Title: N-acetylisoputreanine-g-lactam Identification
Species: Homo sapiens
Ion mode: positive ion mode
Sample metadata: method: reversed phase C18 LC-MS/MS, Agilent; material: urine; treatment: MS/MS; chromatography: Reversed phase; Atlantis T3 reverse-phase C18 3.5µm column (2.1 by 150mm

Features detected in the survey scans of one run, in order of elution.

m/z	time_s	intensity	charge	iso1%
187.020	1035	9.7e3	-	-
412.172	1035	9.6e3	-	-
138.067	1037	3.3e4	-	-
278.190	1037	1.5e4	-	-
411.177	1037	1.0e4	-	-
668.185	1039	7.3e4	-	-
92.050	1039	2.0e4	-	-
432.176	1039	1.6e4	1	31
375.193	1039	1.4e4	-	-
670.192	1039	1.3e4	-	-
512.286	1039	1.2e4	-	-
576.183	1039	1.0e4	-	-
580.220	1041	3.5e4	1	32
305.092	1041	1.6e4	-	-
376.200	1041	1.6e4	-	-
340.138	1043	4.3e4	-	-
140.018	1043	4.3e4	-	-
541.149	1043	2.8e4	-	-
382.213	1043	1.4e4	-	-
225.074	1043	1.1e4	-	-
587.189	1043	1.0e4	-	-
724.345	1043	9.9e3	3	107
321.185	1043	9.8e3	-	-
592.215	1045	6.2e4	1	34
158.029	1045	3.8e4	-	-
497.180	1045	3.1e4	-	-
171.114	1045	2.5e4	-	-
274.168	1045	1.8e4	-	-
318.192	1045	1.2e4	-	-
151.212	1045	9.8e3	-	-
514.239	1047	3.0e4	1	27
509.205	1047	2.8e4	1	28
596.245	1047	1.7e4	-	-
695.230	1047	1.6e4	-	-
501.208	1047	1.2e4	1	24
326.210	1047	1.1e4	-	-
535.222	1047	9.9e3	1	39
354.134	1049	3.9e4	1	24
330.239	1049	3.5e4	1	22
189.081	1049	3.4e4	-	-
330.153	1049	3.4e4	-	-
453.204	1049	2.2e4	1	25
144.103	1049	1.9e4	-	-
176.094	1049	1.6e4	-	-
269.070	1049	1.5e4	-	-
116.073	1049	1.5e4	-	-
126.091	1049	1.4e4	-	-
344.190	1049	1.3e4	-	-
141.056	1049	1.3e4	-	-
246.148	1049	1.2e4	-	-
513.239	1049	1.1e4	-	-
244.156	1049	1.1e4	-	-
319.072	1049	1.0e4	-	-
114.068	1051	4.5e4	-	-
164.048	1051	1.8e4	-	-
650.246	1051	1.7e4	-	-
159.068	1051	1.7e4	-	-
332.174	1052	5.5e4	-	-
484.185	1052	2.1e4	1	25
123.057	1052	1.8e4	-	-
436.234	1052	1.4e4	-	-
339.100	1052	1.0e4	-	-
152.060	1054	6.0e4	-	-
259.205	1054	3.4e4	-	-
288.183	1054	1.5e4	-	-
378.145	1054	1.4e4	-	-
110.037	1054	1.2e4	-	-
304.158	1054	9.7e3	-	-
220.121	1056	2.3e4	-	-
181.067	1056	1.9e4	-	-
311.136	1056	1.6e4	-	-
418.139	1056	9.9e3	-	-
137.048	1058	7.0e4	-	-
282.124	1058	4.9e4	-	-
188.058	1058	4.5e4	-	-
170.047	1058	4.2e4	-	-
125.071	1058	3.5e4	-	-
327.160	1058	3.5e4	1	23
307.169	1058	1.5e4	-	-
297.148	1060	6.1e4	-	-
158.082	1060	2.6e4	-	-
661.812	1060	2.0e4	2	67
222.083	1062	4.3e4	-	-
462.143	1062	1.9e4	-	-
295.216	1062	1.3e4	-	-
261.147	1064	2.4e4	1	17
269.074	1064	2.2e4	-	-
349.236	1064	1.4e4	-	-
247.131	1066	4.2e4	-	-
168.067	1066	1.3e4	-	-
164.041	1066	1.3e4	-	-
62.045	1066	9.6e3	-	-
248.026	1068	2.7e4	-	-
265.053	1068	2.2e4	-	-
224.106	1068	2.2e4	-	-
133.090	1068	1.2e4	-	-
626.294	1070	4.3e4	2	69
726.846	1073	2.7e4	2	77
129.058	1073	1.7e4	-	-
204.089	1073	1.5e4	-	-
109.030	1073	1.1e4	-	-
238.077	1073	1.1e4	-	-
127.040	1075	1.5e4	-	-
517.193	1075	1.1e4	1	33
736.018	1077	1.1e4	3	115
418.177	1079	1.3e4	1	31
736.023	1079	9.8e3	3	131
311.130	1081	5.3e4	-	-
395.204	1081	1.8e4	-	-
113.061	1081	1.6e4	-	-
121.072	1083	6.9e4	-	-
118.087	1083	4.2e4	-	-
195.125	1083	4.0e4	-	-
161.093	1083	3.6e4	-	-
559.247	1083	3.2e4	1	34
303.102	1083	2.3e4	-	-
130.053	1083	2.2e4	-	-
257.188	1083	2.0e4	-	-
583.210	1083	1.4e4	-	-
165.057	1085	5.1e4	-	-
486.261	1085	4.7e4	1	24
306.152	1085	4.0e4	-	-
123.046	1085	3.1e4	-	-
575.240	1085	2.2e4	1	33
263.106	1085	2.0e4	-	-
298.368	1088	4.9e4	-	-
199.145	1088	1.9e4	-	-
566.216	1088	1.3e4	-	-
571.206	1090	5.1e4	1	28
241.193	1090	4.5e4	-	-
112.052	1090	3.4e4	-	-
536.181	1090	1.8e4	1	32
237.182	1092	3.7e4	-	-
310.096	1092	3.2e4	-	-
258.161	1092	1.0e4	-	-
301.083	1094	3.2e4	-	-
169.039	1094	2.6e4	-	-
242.103	1094	2.2e4	-	-
206.104	1094	1.6e4	-	-
202.112	1094	1.1e4	-	-
327.125	1094	1.1e4	-	-
349.234	1094	9.9e3	-	-
234.101	1096	5.8e4	-	-
319.225	1096	1.7e4	-	-
216.090	1096	1.4e4	-	-
361.177	1096	1.2e4	-	-
445.186	1096	1.0e4	1	28
159.068	1096	9.7e3	-	-
231.072	1098	3.4e4	-	-
606.145	1098	3.0e4	-	-
474.198	1098	1.8e4	-	-
110.061	1100	2.7e4	-	-
129.057	1100	1.6e4	-	-
214.038	1100	1.0e4	-	-
230.015	1102	1.7e4	-	-
418.151	1104	7.2e4	1	28
358.117	1104	3.8e4	-	-
141.058	1104	1.1e4	-	-
437.165	1104	9.6e3	-	-
340.136	1106	5.0e4	-	-
357.109	1106	3.5e4	-	-
392.162	1106	1.8e4	-	-
341.145	1106	1.4e4	-	-
137.060	1106	1.2e4	-	-
571.160	1109	1.2e4	1	29
255.136	1111	2.0e4	-	-
575.241	1111	1.8e4	1	29
332.137	1111	1.2e4	1	24
212.105	1113	4.2e4	-	-
383.097	1113	1.8e4	-	-
254.012	1113	1.6e4	1	11
223.103	1113	1.5e4	1	21
184.065	1113	1.5e4	-	-
762.184	1113	1.2e4	1	37
266.085	1113	1.2e4	-	-
514.138	1113	1.0e4	-	-
251.162	1115	1.7e4	-	-
398.196	1115	1.5e4	1	28
404.137	1115	1.0e4	-	-
371.149	1117	5.4e4	1	19
296.154	1117	3.4e4	1	20
276.180	1117	2.9e4	-	-
161.108	1117	2.3e4	-	-
354.123	1117	1.6e4	1	21
213.104	1119	1.4e4	-	-
324.158	1119	1.3e4	-	-
295.169	1119	1.2e4	-	-
218.046	1121	3.3e4	-	-
279.691	1121	2.8e4	2	50
391.120	1121	1.5e4	-	-
196.316	1121	1.1e4	-	-
93.035	1121	1.0e4	-	-
342.087	1123	6.2e4	-	-
493.152	1123	1.2e4	-	-
125.108	1125	7.2e4	-	-
185.377	1125	5.8e4	-	-
185.415	1125	5.1e4	-	-
288.184	1125	4.5e4	-	-
98.061	1125	3.6e4	1	10
369.254	1125	1.7e4	1	21
243.136	1125	1.5e4	-	-
307.146	1125	1.2e4	-	-
284.237	1126	7.1e4	1	21
230.188	1126	5.4e4	-	-
207.113	1126	3.6e4	-	-
185.675	1126	1.4e4	-	-
305.208	1128	3.7e4	-	-
224.130	1128	2.0e4	-	-
445.162	1128	1.4e4	1	26
175.124	1130	2.2e4	-	-
256.195	1130	1.0e4	-	-
219.115	1130	1.0e4	-	-
623.262	1132	6.3e4	1	30
229.155	1132	2.9e4	-	-
463.153	1132	2.1e4	1	25
854.284	1132	1.2e4	1	47
286.145	1132	1.1e4	-	-
199.145	1132	9.6e3	-	-
129.056	1134	6.5e4	-	-
115.076	1134	3.9e4	-	-
328.213	1134	3.3e4	-	-
311.162	1134	1.4e4	-	-
346.194	1134	1.4e4	-	-
130.160	1134	9.8e3	-	-
273.147	1136	1.3e4	-	-
808.231	1136	1.1e4	-	-
326.163	1136	9.8e3	-	-
248.074	1138	2.1e4	-	-
123.058	1138	1.6e4	-	-
762.178	1138	1.4e4	1	35
257.189	1140	3.2e4	-	-
288.064	1140	1.0e4	-	-
531.156	1140	1.0e4	-	-
289.212	1142	1.7e4	-	-
231.173	1142	2.7e4	1	16
315.162	1142	9.8e3	-	-
355.170	1143	3.7e4	-	-
165.139	1143	1.1e4	-	-
148.113	1144	2.4e4	-	-
127.044	1144	2.3e4	-	-
209.130	1144	2.1e4	-	-
334.163	1144	1.5e4	1	23
140.038	1144	1.1e4	-	-
385.130	1144	2.2e4	1	24
271.133	1144	1.7e4	-	-
192.097	1144	1.1e4	-	-
362.161	1146	2.2e4	-	-
546.191	1146	1.3e4	-	-
196.077	1146	1.1e4	-	-
275.129	1148	4.6e4	1	18
171.100	1149	7.1e4	2	25
437.254	1149	2.7e4	-	-
374.126	1149	2.2e4	-	-
341.409	1149	1.6e4	-	-
187.145	1150	5.1e4	-	-
169.052	1150	5.9e4	-	-
123.048	1150	1.9e4	-	-
346.121	1150	1.6e4	-	-
375.141	1150	1.1e4	-	-
332.140	1151	2.0e4	1	21
344.150	1151	1.1e4	-	-
62.046	1151	1.0e4	-	-
356.141	1152	3.3e4	-	-
83.023	1152	9.7e3	-	-
286.138	1152	1.2e4	-	-
300.112	1153	1.7e4	-	-
76.040	1153	1.6e4	-	-
486.204	1153	1.4e4	1	33
284.078	1154	1.7e4	-	-
322.163	1154	1.5e4	1	26
203.096	1154	9.6e3	-	-
304.156	1154	6.7e4	1	17
223.098	1154	1.0e4	-	-
293.142	1155	4.2e4	-	-
357.094	1155	3.0e4	-	-
255.137	1156	3.4e4	1	15
195.116	1156	3.2e4	-	-
277.132	1156	1.8e4	1	21
560.232	1156	1.2e4	-	-
209.102	1156	1.1e4	-	-
485.209	1156	1.1e4	-	-
466.222	1156	2.0e4	1	28
294.153	1156	1.3e4	-	-
508.241	1157	1.0e4	-	-
489.144	1157	1.0e4	-	-
271.082	1158	1.4e4	-	-
146.062	1158	4.6e4	-	-
488.160	1158	2.2e4	-	-
413.186	1158	1.7e4	1	31
205.360	1159	3.1e4	-	-
132.091	1159	3.1e4	-	-
205.400	1159	2.6e4	-	-
144.084	1159	2.5e4	-	-
368.150	1159	2.5e4	-	-
143.074	1159	2.3e4	-	-
130.070	1159	1.9e4	-	-
344.208	1159	1.6e4	1	32
147.584	1159	1.4e4	-	-
147.082	1159	1.2e4	-	-
117.063	1159	1.1e4	-	-
170.065	1159	1.0e4	-	-
159.092	1160	5.5e4	-	-
362.175	1160	1.8e4	-	-
118.076	1160	1.8e4	-	-
205.501	1160	1.4e4	-	-
475.170	1160	1.4e4	1	34
205.533	1160	1.3e4	-	-
227.085	1160	1.4e4	-	-
292.160	1161	2.7e4	-	-
363.215	1162	4.3e4	-	-
146.585	1162	3.9e4	-	-
180.072	1162	1.8e4	-	-
270.059	1164	1.4e4	-	-
437.197	1164	1.3e4	1	37
239.177	1165	2.9e4	-	-
215.097	1165	1.7e4	-	-
400.155	1165	1.5e4	1	35
329.208	1165	1.2e4	-	-
190.098	1165	3.1e4	-	-
83.086	1166	2.3e4	-	-
155.072	1167	3.9e4	-	-
173.083	1167	2.3e4	-	-
137.062	1167	1.5e4	-	-
191.096	1167	1.4e4	-	-
178.051	1167	1.1e4	-	-
62.053	1167	1.0e4	-	-
393.228	1167	6.6e4	1	23
218.046	1167	2.6e4	-	-
233.101	1167	1.2e4	1	20
391.122	1167	1.2e4	-	-
93.035	1167	1.0e4	-	-
174.025	1168	1.2e4	-	-
250.115	1169	6.4e4	1	14
245.152	1169	4.0e4	-	-
204.091	1169	1.4e4	-	-
344.251	1169	1.2e4	1	30
326.119	1170	2.1e4	-	-
296.139	1171	5.1e4	1	19
232.156	1171	3.2e4	-	-
161.600	1172	6.0e4	-	-
345.089	1172	2.1e4	-	-
269.152	1172	1.1e4	-	-
367.071	1172	1.0e4	-	-
169.052	1173	6.4e4	-	-
171.069	1173	4.2e4	-	-
100.076	1173	2.4e4	-	-
170.080	1173	1.8e4	-	-
286.079	1173	1.0e4	-	-
281.151	1173	2.3e4	1	20
396.191	1173	1.6e4	1	27
162.098	1173	1.5e4	-	-
238.112	1173	1.5e4	-	-
285.148	1174	1.2e4	-	-
256.132	1175	7.1e4	1	16
329.086	1175	2.2e4	-	-
200.041	1175	1.9e4	-	-
385.119	1176	3.6e4	1	20
231.137	1176	3.2e4	-	-
209.085	1176	2.8e4	-	-
402.146	1176	1.9e4	-	-
133.088	1177	5.9e4	-	-
97.066	1177	3.3e4	-	-
153.058	1177	3.1e4	-	-
311.178	1177	2.3e4	-	-
302.199	1177	1.4e4	1	28
175.105	1177	1.4e4	-	-
177.061	1177	1.2e4	-	-
69.070	1177	2.9e4	1	8
296.217	1177	2.7e4	2	32
183.107	1177	9.8e3	-	-
199.145	1178	3.3e4	1	15
413.216	1178	1.6e4	-	-
346.224	1180	1.5e4	-	-
346.226	1181	1.4e4	-	-
314.196	1181	1.1e4	-	-
111.045	1181	5.4e4	-	-
204.161	1181	4.2e4	-	-
205.181	1181	1.1e4	-	-
164.093	1182	1.4e4	-	-
335.199	1182	1.2e4	-	-
172.101	1182	1.0e4	-	-
101.061	1183	4.3e4	-	-
343.206	1183	3.7e4	1	37
167.049	1184	1.8e4	-	-
361.204	1184	1.7e4	-	-
215.097	1184	1.3e4	-	-
233.111	1184	1.2e4	-	-
457.224	1184	1.1e4	1	40
354.161	1185	7.4e4	1	21
190.109	1185	3.6e4	-	-
157.088	1185	1.4e4	-	-
289.159	1185	1.3e4	-	-
183.110	1185	1.5e4	-	-
173.084	1186	2.4e4	-	-
412.163	1186	1.4e4	-	-
275.129	1186	1.3e4	-	-
114.071	1187	4.4e4	-	-
357.186	1187	3.6e4	1	26
62.050	1187	1.1e4	-	-
256.082	1187	1.2e4	-	-
